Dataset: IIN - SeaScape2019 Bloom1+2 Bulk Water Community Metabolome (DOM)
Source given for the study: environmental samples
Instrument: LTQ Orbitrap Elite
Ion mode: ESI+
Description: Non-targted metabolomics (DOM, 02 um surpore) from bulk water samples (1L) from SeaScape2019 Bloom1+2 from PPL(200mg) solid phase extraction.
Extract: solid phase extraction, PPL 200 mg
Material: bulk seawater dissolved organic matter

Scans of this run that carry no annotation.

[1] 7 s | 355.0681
strong (>30%): 355.0689 303.0195 285.0087 268.9777 91.0569
medium (5-30%): 304.9998 286.9879 114.0730 73.0469

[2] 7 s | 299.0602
strong (>30%): 283.8569 281.1533 253.1959 253.1226 211.1459 207.1016 195.1187 189.0907 189.0726 175.0755 135.1171 125.0967 122.0711 121.1015 117.0911 103.0755 97.1013 95.9679 86.9947 85.1011 71.0858 69.0698

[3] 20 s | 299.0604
strong (>30%): 281.1915 281.1542 271.1320 253.1966 253.1591 253.1219 211.1484 211.1122 205.9574 203.1069 181.0562 139.1112 135.1166 124.1237 122.0711 117.0908 112.1338 103.0754 97.1012 89.0597 83.0856 57.0701

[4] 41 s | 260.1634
strong (>30%): 260.1637
medium (5-30%): 260.1996 260.1281 259.1820 259.1453
weak (<5%): 259.1061

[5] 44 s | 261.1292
strong (>30%): 261.1302
weak (<5%): 202.0856

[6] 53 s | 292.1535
strong (>30%): 292.1541
weak (<5%): 274.1449 274.1064 271.1547 246.1125 100.1030

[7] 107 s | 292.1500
strong (>30%): 292.1537
weak (<5%): 275.1037 274.1804 274.1437 274.1033 274.0704 264.1248 256.1322 248.1290 246.1113 246.0757 233.0903 232.1343 232.0970 232.0607

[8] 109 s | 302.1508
strong (>30%): 302.1523
weak (<5%): 285.0979 267.0884 228.1236

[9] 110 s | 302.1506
strong (>30%): 302.1520
weak (<5%): 242.1399

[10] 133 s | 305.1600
strong (>30%): 305.1558
weak (<5%): 287.1389 287.1001 287.0618 277.1181 273.1228 261.1239 259.1449 259.1062

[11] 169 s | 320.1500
strong (>30%): 320.1488
medium (5-30%): 276.1589 258.1483 230.1534
weak (<5%): 302.1398 302.1040 292.1157 274.1050 248.1280 202.1229

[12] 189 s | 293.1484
strong (>30%): 293.1506
medium (5-30%): 275.1387 275.1032 206.1171 89.0593
weak (<5%): 276.1223 276.0872 265.1537 265.1242 261.1226 261.0883 249.1595 249.1246 248.1271 248.0901 247.1448 247.1072 231.1151 201.0899 189.0905 143.0340 107.0697
